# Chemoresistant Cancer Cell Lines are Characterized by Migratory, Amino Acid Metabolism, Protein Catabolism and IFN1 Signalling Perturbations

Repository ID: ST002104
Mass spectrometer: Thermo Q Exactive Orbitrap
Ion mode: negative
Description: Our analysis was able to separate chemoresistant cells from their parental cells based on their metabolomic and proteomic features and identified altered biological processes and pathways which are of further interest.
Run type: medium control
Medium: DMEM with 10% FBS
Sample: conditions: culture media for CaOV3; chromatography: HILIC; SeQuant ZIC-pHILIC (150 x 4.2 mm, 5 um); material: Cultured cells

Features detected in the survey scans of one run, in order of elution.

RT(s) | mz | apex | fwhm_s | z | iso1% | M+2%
581 | 588.2033 | 4.3e5 | 25 | - | - | -
581 | 205.8159 | 3.1e5 | 6 | - | - | -
583 | 205.8060 | 2.8e5 | 9 | - | - | -
584 | 89.0297 | 3.2e5 | 7 | - | - | -
585 | 137.9535 | 2.7e5 | 18 | - | - | -
586 | 251.0701 | 2.7e5 | 18 | - | - | -
587 | 580.3704 | 2.0e6 | 46 | - | - | -
587 | 678.2684 | 3.0e5 | 15 | - | - | -
588 | 374.1196 | 7.8e5 | 14 | - | - | -
588 | 245.0772 | 6.3e5 | 11 | - | - | -
588 | 259.7822 | 3.4e5 | 7 | - | - | -
588 | 123.8968 | 3.3e5 | 25 | - | - | -
588 | 205.8685 | 3.0e5 | 10 | - | - | -
588 | 103.9986 | 2.9e5 | 60 | - | - | -
589 | 806.5370 | 5.7e5 | 45 | 1 | 65 | -
589 | 346.8209 | 3.9e5 | 20 | - | - | -
590 | 581.3732 | 7.0e5 | 20 | - | - | -
590 | 157.0505 | 3.3e5 | 6 | - | - | -
591 | 89.0184 | 5.5e5 | 11 | - | - | -
591 | 319.6986 | 3.5e5 | 17 | - | - | -
591 | 678.5003 | 2.6e5 | 8 | - | - | -
592 | 96.9694 | 1.1e6 | 11 | - | - | -
592 | 219.1749 | 3.3e5 | 30 | - | - | -
593 | 203.8686 | 3.8e5 | 24 | - | - | -
593 | 175.0610 | 2.7e5 | 7 | - | - | -
594 | 149.9863 | 5.1e5 | 14 | - | - | -
594 | 418.8954 | 3.6e5 | 10 | - | - | -
594 | 299.7636 | 3.3e5 | 6 | - | - | -
595 | 325.9948 | 3.5e5 | 9 | - | - | -
596 | 128.0146 | 1.1e6 | 5 | - | - | -
596 | 91.0284 | 8.4e5 | 20 | - | - | -
596 | 368.7833 | 5.5e5 | 13 | - | - | -
596 | 350.8184 | 3.5e5 | 16 | - | - | -
596 | 407.6565 | 2.9e5 | 9 | - | - | -
597 | 277.8529 | 1.2e6 | 19 | - | - | -
597 | 275.8549 | 9.0e5 | 25 | - | - | -
597 | 89.0290 | 4.5e5 | 12 | - | - | -
597 | 354.2027 | 3.5e5 | 20 | - | - | -
597 | 135.0310 | 9.4e5 | 12 | - | - | -
598 | 259.8870 | 9.3e5 | 22 | - | - | -
598 | 127.9951 | 4.4e5 | 10 | - | - | -
598 | 230.9318 | 3.4e5 | 7 | - | - | -
599 | 177.9567 | 8.8e5 | 17 | - | - | -
599 | 366.7854 | 6.4e5 | 20 | - | - | -
599 | 179.0559 | 4.4e5 | 10 | - | - | -
599 | 170.9962 | 4.0e5 | 24 | - | - | -
599 | 179.9549 | 3.4e5 | 15 | - | - | -
600 | 257.8889 | 9.3e5 | 23 | - | - | -
600 | 364.7872 | 4.9e5 | 26 | - | - | -
600 | 221.9466 | 4.3e5 | 23 | - | - | -
600 | 296.7802 | 3.7e5 | 19 | - | - | -
600 | 183.9926 | 2.7e5 | 19 | - | - | -
601 | 89.0140 | 1.0e6 | 9 | - | - | -
601 | 89.0327 | 7.3e5 | 11 | - | - | -
601 | 348.8195 | 5.6e5 | 22 | - | - | -
601 | 115.0203 | 5.6e5 | 16 | - | - | -
601 | 279.8506 | 5.5e5 | 22 | - | - | -
601 | 266.8893 | 4.0e5 | 22 | - | - | -
601 | 191.0304 | 3.8e5 | 5 | - | - | -
601 | 268.8876 | 3.6e5 | 17 | - | - | -
602 | 690.4293 | 3.8e5 | 22 | - | - | -
602 | 310.0963 | 3.6e5 | 8 | - | - | -
602 | 448.0319 | 3.2e5 | 5 | - | - | -
602 | 325.6913 | 2.7e5 | 7 | - | - | -
603 | 219.0771 | 7.1e5 | 18 | - | - | -
603 | 211.9962 | 4.3e5 | 16 | - | - | -
603 | 267.0652 | 3.8e5 | 18 | - | - | -
603 | 498.7244 | 3.6e5 | 5 | - | - | -
603 | 139.0068 | 2.8e5 | 7 | - | - | -
604 | 273.9179 | 7.3e5 | 12 | - | - | -
604 | 275.9158 | 5.6e5 | 15 | - | - | -
604 | 292.7839 | 3.4e5 | 8 | - | - | -
605 | 182.8496 | 6.5e5 | 14 | - | - | -
605 | 761.4564 | 6.4e5 | 10 | - | - | -
605 | 127.3054 | 5.7e5 | 22 | - | - | -
605 | 492.7300 | 4.1e5 | 15 | - | - | -
606 | 430.0834 | 5.8e5 | 47 | - | - | -
607 | 180.8522 | 8.0e5 | 16 | - | - | -
607 | 388.1151 | 5.8e5 | 6 | - | - | -
607 | 472.0208 | 3.7e5 | 20 | - | - | -
608 | 189.0572 | 1.2e6 | 8 | - | - | -
608 | 428.0539 | 4.3e5 | 13 | - | - | -
609 | 183.9924 | 2.8e5 | 5 | - | - | -
610 | 128.7707 | 6.7e5 | 11 | - | - | -
610 | 452.3315 | 4.2e5 | 10 | - | - | -
611 | 509.9608 | 5.4e5 | 12 | - | - | -
612 | 372.2214 | 4.3e5 | 18 | - | - | -
612 | 191.0196 | 3.6e5 | 14 | - | - | -
612 | 354.2023 | 3.5e5 | 6 | - | - | -
612 | 313.7328 | 3.3e5 | 7 | - | - | -
613 | 130.0715 | 9.6e5 | 5 | - | - | -
613 | 210.0108 | 6.4e5 | 14 | - | - | -
613 | 295.9239 | 5.8e5 | 15 | - | - | -
613 | 130.1017 | 5.7e5 | 11 | - | - | -
613 | 212.0078 | 4.5e5 | 12 | - | - | -
614 | 212.0173 | 7.8e5 | 12 | - | - | -
614 | 293.9263 | 7.1e5 | 13 | - | - | -
614 | 254.9507 | 5.9e5 | 19 | - | - | -
614 | 585.2025 | 4.0e5 | 6 | - | - | -
615 | 91.0398 | 2.6e6 | 12 | - | - | -
615 | 252.9524 | 1.4e6 | 11 | - | - | -
615 | 128.0702 | 7.6e5 | 9 | - | - | -
615 | 229.7903 | 6.6e5 | 62 | - | - | -
615 | 515.3266 | 5.9e5 | 10 | - | - | -
615 | 650.3664 | 4.0e5 | 9 | - | - | -
616 | 127.9982 | 1.2e6 | 22 | - | - | -
616 | 227.0043 | 1.2e6 | 10 | - | - | -
616 | 318.9156 | 1.1e6 | 12 | - | - | -
616 | 322.0415 | 1.1e6 | 10 | - | - | -
616 | 316.9179 | 9.5e5 | 10 | - | - | -
616 | 874.5301 | 8.8e5 | 28 | - | - | -
616 | 263.0225 | 4.4e5 | 8 | - | - | -
617 | 470.0223 | 7.1e5 | 22 | - | - | -
617 | 321.0448 | 6.0e5 | 8 | - | - | -
617 | 648.3634 | 2.8e6 | 31 | - | - | -
617 | 418.8951 | 9.9e5 | 15 | - | - | -
617 | 320.9137 | 5.3e5 | 5 | - | - | -
617 | 159.0661 | 5.2e5 | 19 | - | - | -
618 | 320.0429 | 1.6e6 | 14 | - | - | -
618 | 96.9694 | 1.1e6 | 95 | - | - | -
618 | 183.9410 | 3.7e5 | 14 | - | - | -
619 | 224.8015 | 5.3e5 | 7 | - | - | -
619 | 131.0846 | 4.9e5 | 12 | - | - | -
620 | 181.9432 | 6.6e5 | 32 | - | - | -
620 | 171.0661 | 4.9e5 | 24 | - | - | -
620 | 452.0834 | 4.1e5 | 11 | - | - | -
621 | 450.0851 | 5.7e5 | 23 | - | - | -
622 | 150.0167 | 1.7e6 | 56 | - | - | -
622 | 228.9344 | 1.7e6 | 40 | - | - | -
622 | 187.0971 | 4.5e5 | 31 | - | - | -
622 | 92.0674 | 3.9e5 | 42 | - | - | -
624 | 322.0006 | 2.0e6 | 28 | - | - | -
624 | 134.0488 | 9.6e5 | 25 | - | - | -
624 | 207.9588 | 4.5e5 | 22 | - | - | -
625 | 206.8357 | 9.8e5 | 52 | - | - | -
625 | 296.8998 | 9.4e5 | 32 | - | - | -
625 | 347.0520 | 7.5e5 | 16 | - | - | -
626 | 339.1220 | 2.2e6 | 33 | - | - | -
626 | 494.7288 | 1.3e6 | 21 | - | - | -
626 | 329.8245 | 9.7e5 | 28 | - | - | -
626 | 202.1526 | 6.3e5 | 12 | - | - | -
626 | 221.7888 | 5.9e5 | 35 | - | - | -
626 | 424.0660 | 5.5e5 | 13 | - | - | -
626 | 310.0964 | 5.2e5 | 20 | - | - | -
627 | 386.9919 | 2.2e6 | 25 | - | - | -
627 | 649.3666 | 1.2e6 | 24 | - | - | -
627 | 221.8113 | 5.8e5 | 25 | - | - | -
627 | 218.9657 | 4.0e5 | 8 | - | - | -
627 | 127.9841 | 1.8e6 | 21 | - | - | -
627 | 388.9905 | 1.0e6 | 12 | - | - | -
627 | 317.8669 | 1.0e6 | 24 | - | - | -
627 | 257.0628 | 5.8e5 | 15 | - | - | -
628 | 128.0878 | 1.8e6 | 7 | - | - | -
628 | 409.7918 | 1.0e6 | 17 | - | - | -
628 | 280.0627 | 7.9e5 | 37 | - | - | -
628 | 216.9672 | 6.5e5 | 24 | - | - | -
629 | 496.7271 | 8.9e5 | 19 | - | - | -
630 | 94.9805 | 2.4e6 | 15 | - | - | -
631 | 209.9654 | 1.2e6 | 58 | - | - | -
631 | 153.0052 | 5.8e5 | 7 | - | - | -
632 | 298.8981 | 1.3e6 | 18 | - | - | -
632 | 127.9805 | 1.3e6 | 21 | - | - | -
632 | 428.0546 | 1.1e6 | 15 | - | - | -
632 | 492.7304 | 9.4e5 | 16 | - | - | -
632 | 153.9976 | 7.6e5 | 7 | - | - | -
632 | 321.6959 | 5.8e5 | 19 | - | - | -
633 | 128.0570 | 1.9e6 | 7 | - | - | -
633 | 128.0859 | 1.7e6 | 10 | - | - | -
633 | 604.3362 | 7.0e5 | 15 | - | - | -
633 | 448.0328 | 5.1e5 | 9 | - | - | -
634 | 128.0749 | 1.2e6 | 5 | - | - | -
634 | 320.8596 | 5.4e5 | 6 | - | - | -
635 | 224.0229 | 1.9e6 | 16 | - | - | -
635 | 128.7687 | 1.6e6 | 13 | - | - | -
635 | 127.3076 | 1.6e6 | 13 | - | - | -
635 | 127.9971 | 1.5e6 | 7 | - | - | -
635 | 183.9926 | 4.7e5 | 11 | - | - | -
635 | 199.1699 | 4.1e5 | 49 | - | - | -
636 | 366.1332 | 1.3e6 | 19 | - | - | -
636 | 416.8975 | 7.4e5 | 31 | - | - | -
636 | 191.0195 | 6.2e5 | 26 | - | - | -
636 | 430.0534 | 5.7e5 | 14 | - | - | -
636 | 354.2022 | 5.4e5 | 14 | - | - | -
636 | 406.7988 | 4.5e5 | 8 | - | - | -
636 | 170.9963 | 3.9e5 | 17 | - | - | -
637 | 299.0912 | 8.7e5 | 20 | - | - | -
637 | 388.1152 | 8.4e5 | 20 | - | - | -
637 | 915.5926 | 5.7e5 | 18 | - | - | -
637 | 547.3161 | 7.6e5 | 9 | - | - | -
637 | 191.0304 | 3.6e5 | 8 | - | - | -
638 | 239.0865 | 8.3e5 | 15 | - | - | -
638 | 221.7888 | 4.7e5 | 8 | - | - | -
638 | 181.9433 | 3.1e5 | 10 | - | - | -
639 | 689.4260 | 2.2e6 | 17 | 1 | 39 | -
639 | 303.7299 | 5.4e5 | 24 | - | - | -
640 | 208.8333 | 4.0e5 | 28 | - | - | -
640 | 123.8968 | 2.7e5 | 26 | - | - | -
641 | 252.9522 | 1.5e6 | 9 | - | - | -
641 | 119.0348 | 7.0e5 | 26 | - | - | -
641 | 130.0754 | 6.7e5 | 15 | - | - | -
641 | 450.0861 | 3.9e5 | 5 | - | - | -
642 | 245.1135 | 2.7e5 | 7 | - | - | -
643 | 254.9506 | 6.6e5 | 9 | - | - | -
643 | 205.8116 | 5.0e5 | 125 | - | - | -
643 | 203.8536 | 4.0e5 | 187 | - | - | -
644 | 176.0713 | 8.1e5 | 249 | - | - | -
644 | 202.1526 | 4.5e5 | 56 | - | - | -
644 | 581.3736 | 4.5e5 | 13 | - | - | -
644 | 365.7306 | 3.4e5 | 12 | - | - | -
644 | 214.0066 | 2.7e5 | 15 | - | - | -
645 | 409.8464 | 4.6e5 | 15 | - | - | -
645 | 224.8015 | 3.5e5 | 23 | - | - | -
646 | 178.0716 | 1.6e6 | 12 | - | - | -
646 | 318.9158 | 1.3e6 | 12 | - | - | -
646 | 116.0713 | 1.0e6 | 18 | - | - | -
646 | 204.8378 | 7.1e5 | 47 | - | - | -
646 | 320.9135 | 5.7e5 | 15 | - | - | -
646 | 407.8478 | 5.7e5 | 16 | - | - | -
646 | 171.0659 | 5.0e5 | 33 | - | - | -
646 | 205.8518 | 5.0e5 | 201 | - | - | -
646 | 806.5367 | 3.2e5 | 12 | - | - | -
646 | 196.0610 | 2.6e5 | 9 | - | - | -
647 | 225.0064 | 2.8e6 | 10 | - | - | -
647 | 137.1041 | 2.3e6 | 15 | - | - | -
647 | 321.0511 | 1.8e6 | 7 | - | - | -
647 | 316.9178 | 1.3e6 | 12 | - | - | -
647 | 227.0045 | 1.0e6 | 11 | - | - | -
647 | 210.0109 | 7.8e5 | 15 | - | - | -
647 | 226.1639 | 6.9e5 | 45 | - | - | -
647 | 325.8835 | 4.7e5 | 12 | - | - | -
647 | 212.0077 | 4.6e5 | 15 | - | - | -
647 | 405.8502 | 4.0e5 | 14 | - | - | -
647 | 131.0845 | 3.7e5 | 14 | - | - | -
647 | 222.8036 | 3.1e5 | 18 | - | - | -
647 | 205.8160 | 3.1e5 | 22 | - | - | -
647 | 130.0971 | 8.2e5 | 14 | - | - | -
647 | 130.0769 | 7.9e5 | 11 | - | - | -
647 | 130.0789 | 6.4e5 | 10 | - | - | -
647 | 323.0497 | 5.7e5 | 10 | - | - | -
647 | 678.4991 | 3.8e5 | 7 | - | - | -
647 | 146.0534 | 3.5e5 | 9 | - | - | -
647 | 237.1237 | 3.2e5 | 18 | - | - | -
648 | 327.8810 | 7.4e5 | 13 | - | - | -
648 | 212.0173 | 5.9e5 | 25 | - | - | -
648 | 372.2207 | 4.9e5 | 18 | - | - | -
648 | 284.2670 | 3.2e5 | 55 | - | - | -
649 | 229.9829 | 1.8e6 | 12 | - | - | -
649 | 740.4932 | 1.5e6 | 48 | - | - | -
649 | 210.0193 | 1.2e6 | 10 | - | - | -
649 | 329.8790 | 5.3e5 | 11 | - | - | -
649 | 130.1001 | 4.4e5 | 14 | - | - | -
649 | 163.0607 | 2.9e5 | 15 | - | - | -
649 | 325.6914 | 2.9e5 | 21 | - | - | -
650 | 159.8864 | 1.6e6 | 17 | - | - | -
650 | 323.1033 | 1.1e6 | 9 | - | - | -
650 | 138.8597 | 1.0e6 | 30 | - | - | -
651 | 161.8842 | 8.4e5 | 23 | - | - | -
651 | 293.1755 | 6.6e5 | 58 | - | - | -
651 | 325.1013 | 5.9e5 | 8 | - | - | -
651 | 231.9803 | 5.0e5 | 9 | - | - | -
651 | 205.7951 | 3.7e5 | 8 | - | - | -
651 | 250.0363 | 2.6e5 | 15 | - | - | -
651 | 433.1391 | 2.6e5 | 13 | - | - | -
651 | 321.9735 | 2.6e5 | 14 | - | - | -
652 | 103.0146 | 1.5e6 | 11 | - | - | -
652 | 677.4949 | 7.2e5 | 40 | - | - | -
652 | 203.8680 | 3.0e5 | 35 | - | - | -
652 | 146.0534 | 2.6e5 | 7 | - | - | -
653 | 146.0455 | 1.4e6 | 28 | - | - | -
653 | 332.6590 | 9.0e5 | 15 | - | - | -
653 | 155.0017 | 3.0e5 | 15 | - | - | -
654 | 216.7950 | 1.6e6 | 22 | - | - | -
654 | 238.7558 | 9.0e5 | 36 | - | - | -
654 | 141.8944 | 4.2e5 | 15 | - | - | -
654 | 169.8730 | 3.2e5 | 22 | - | - | -
654 | 265.0493 | 2.6e5 | 16 | - | - | -
656 | 233.8265 | 5.0e5 | 16 | - | - | -
656 | 203.8185 | 2.5e5 | 16 | - | - | -
657 | 212.7998 | 2.1e6 | 19 | - | - | -
657 | 230.9054 | 8.1e5 | 14 | - | - | -
657 | 330.6618 | 7.6e5 | 16 | - | - | -
657 | 126.0194 | 7.2e5 | 23 | - | - | -
657 | 334.6570 | 6.4e5 | 28 | - | - | -
657 | 187.8391 | 5.1e5 | 15 | - | - | -
657 | 322.7592 | 5.0e5 | 15 | - | - | -
657 | 218.7927 | 5.0e5 | 18 | - | - | -
657 | 241.9281 | 4.3e5 | 16 | - | - | -
657 | 341.0591 | 3.2e5 | 14 | - | - | -
657 | 328.6642 | 3.1e5 | 14 | - | - | -
657 | 294.7984 | 2.7e5 | 9 | - | - | -
657 | 228.9077 | 1.2e6 | 12 | - | - | -
657 | 139.8967 | 7.6e5 | 13 | - | - | -
657 | 583.3450 | 7.2e5 | 13 | 1 | 33 | -
657 | 189.8370 | 5.9e5 | 17 | - | - | -
657 | 305.7277 | 3.9e5 | 24 | - | - | -
657 | 171.8711 | 2.9e5 | 25 | - | - | -
657 | 324.7570 | 2.9e5 | 15 | - | - | -
657 | 243.9258 | 2.7e5 | 25 | - | - | -
658 | 144.0299 | 1.7e6 | 26 | - | - | -
659 | 259.1295 | 3.9e5 | 12 | - | - | -
659 | 205.8577 | 2.5e5 | 22 | - | - | -
660 | 231.8290 | 4.4e5 | 15 | - | - | -
661 | 165.0765 | 2.7e6 | 15 | 1 | 7 | -
661 | 256.0938 | 3.1e5 | 15 | - | - | -
661 | 320.7613 | 2.9e5 | 16 | - | - | -
663 | 339.0074 | 2.6e5 | 17 | - | - | -
665 | 314.1270 | 4.3e5 | 10 | - | - | -
665 | 182.0126 | 4.1e5 | 12 | - | - | -
666 | 361.0138 | 7.3e5 | 12 | - | - | -
666 | 159.0659 | 4.6e5 | 13 | - | - | -
666 | 188.0358 | 2.7e5 | 15 | - | - | -
667 | 359.0158 | 1.6e6 | 11 | - | - | -
667 | 227.9759 | 9.0e5 | 15 | - | - | -
667 | 154.0572 | 7.5e5 | 14 | - | - | -
667 | 741.4951 | 6.2e5 | 14 | - | - | -
667 | 478.6235 | 4.5e5 | 22 | - | - | -
667 | 494.5916 | 4.1e5 | 20 | - | - | -
667 | 239.0592 | 3.9e5 | 13 | - | - | -
667 | 561.5618 | 3.7e5 | 17 | - | - | -
667 | 487.3045 | 2.6e5 | 18 | - | - | -
667 | 472.6293 | 2.6e6 | 19 | 1 | 6 | 100
667 | 585.2027 | 2.0e6 | 21 | 1 | 29 | 110
667 | 476.6254 | 1.6e6 | 18 | - | - | -
667 | 405.6585 | 1.5e6 | 29 | - | - | -
667 | 399.6650 | 1.1e6 | 28 | - | - | -
667 | 303.7645 | 1.1e6 | 28 | - | - | -
667 | 470.6311 | 9.4e5 | 19 | - | - | -
667 | 389.6907 | 8.0e5 | 56 | - | - | -
667 | 492.5933 | 7.8e5 | 15 | - | - | -
667 | 490.5953 | 6.2e5 | 18 | - | - | -
667 | 407.6560 | 4.9e5 | 32 | - | - | -
667 | 175.0607 | 4.7e5 | 25 | - | - | -
667 | 229.9734 | 4.6e5 | 15 | - | - | -
667 | 563.5600 | 4.3e5 | 17 | - | - | -
667 | 565.5583 | 3.3e5 | 14 | - | - | -
667 | 496.5890 | 2.6e5 | 18 | - | - | -
667 | 336.8722 | 2.6e5 | 14 | - | - | -
668 | 305.7622 | 6.7e5 | 23 | - | - | -
668 | 249.9365 | 5.3e5 | 15 | - | - | -
668 | 811.3712 | 3.1e5 | 10 | 1 | 53 | 108
668 | 345.8373 | 3.0e5 | 15 | - | - | -
668 | 307.8666 | 3.0e5 | 24 | - | - | -
668 | 334.8740 | 2.9e5 | 10 | - | - | -
668 | 319.0761 | 2.6e5 | 10 | - | - | -
669 | 147.0296 | 2.8e5 | 17 | - | - | -
669 | 267.9681 | 2.6e5 | 14 | - | - | -
670 | 600.3785 | 3.6e5 | 15 | 1 | 45 | -
671 | 589.1979 | 9.0e5 | 20 | 1 | 34 | -
671 | 137.0434 | 3.0e5 | 8 | - | - | -
673 | 301.7666 | 6.3e5 | 34 | - | - | -
674 | 286.9383 | 9.2e5 | 14 | - | - | -
676 | 176.0562 | 4.7e5 | 11 | - | - | -
678 | 288.9362 | 6.6e5 | 13 | - | - | -
678 | 205.8479 | 3.1e5 | 19 | - | - | -
679 | 414.1692 | 3.9e5 | 17 | - | - | -
679 | 215.1093 | 3.1e5 | 12 | - | - | -
680 | 225.0641 | 7.4e5 | 17 | - | - | -
681 | 286.0536 | 3.1e5 | 15 | - | - | -
681 | 118.9333 | 2.7e5 | 11 | - | - | -
683 | 218.7927 | 7.7e5 | 18 | - | - | -
684 | 573.1145 | 6.3e5 | 14 | - | - | -
684 | 205.7950 | 2.8e5 | 21 | - | - | -
685 | 283.0776 | 4.7e5 | 9 | - | - | -
686 | 187.0973 | 4.2e5 | 15 | - | - | -
687 | 167.0574 | 3.7e5 | 72 | - | - | -
687 | 196.8316 | 3.2e5 | 18 | - | - | -
688 | 205.8649 | 3.1e5 | 15 | - | - | -
689 | 319.6984 | 3.5e5 | 24 | - | - | -
690 | 187.9023 | 2.8e5 | 17 | - | - | -
691 | 241.8168 | 1.0e6 | 17 | - | - | -
691 | 192.8180 | 3.0e5 | 14 | - | - | -
692 | 143.9186 | 1.9e6 | 25 | - | - | -
692 | 263.7775 | 1.7e6 | 22 | - | - | -
692 | 239.8189 | 6.9e5 | 20 | - | - | -
692 | 215.7869 | 6.4e5 | 17 | - | - | -
692 | 382.7016 | 6.0e5 | 15 | - | - | -
692 | 194.8157 | 3.8e5 | 15 | - | - | -
692 | 205.8158 | 3.1e5 | 25 | - | - | -
693 | 242.8061 | 4.1e5 | 7 | - | - | -
693 | 287.7974 | 3.8e5 | 23 | - | - | -
693 | 190.9078 | 2.6e5 | 17 | - | - | -
694 | 232.8510 | 1.8e6 | 16 | - | - | -
694 | 359.6783 | 1.6e6 | 16 | - | - | -
694 | 357.6806 | 1.5e6 | 18 | - | - | -
694 | 384.6997 | 1.2e6 | 13 | - | - | -
694 | 252.8148 | 1.1e6 | 15 | - | - | -
694 | 213.7897 | 9.6e5 | 22 | - | - | -
694 | 337.7515 | 9.4e5 | 15 | - | - | -
694 | 240.8085 | 8.4e5 | 11 | - | - | -
694 | 238.8105 | 6.9e5 | 11 | - | - | -
694 | 211.7917 | 6.6e5 | 18 | - | - | -
694 | 388.6956 | 4.2e5 | 12 | - | - | -
694 | 140.9124 | 4.2e5 | 15 | - | - | -
694 | 234.8491 | 3.8e5 | 16 | - | - | -
694 | 243.8142 | 3.6e5 | 14 | - | - | -
694 | 90.9711 | 3.2e5 | 96 | - | - | -
695 | 248.8190 | 2.8e6 | 15 | - | - | -
695 | 230.8529 | 2.2e6 | 16 | - | - | -
695 | 163.8817 | 2.1e6 | 25 | - | - | -
695 | 339.7492 | 1.7e6 | 15 | - | - | -
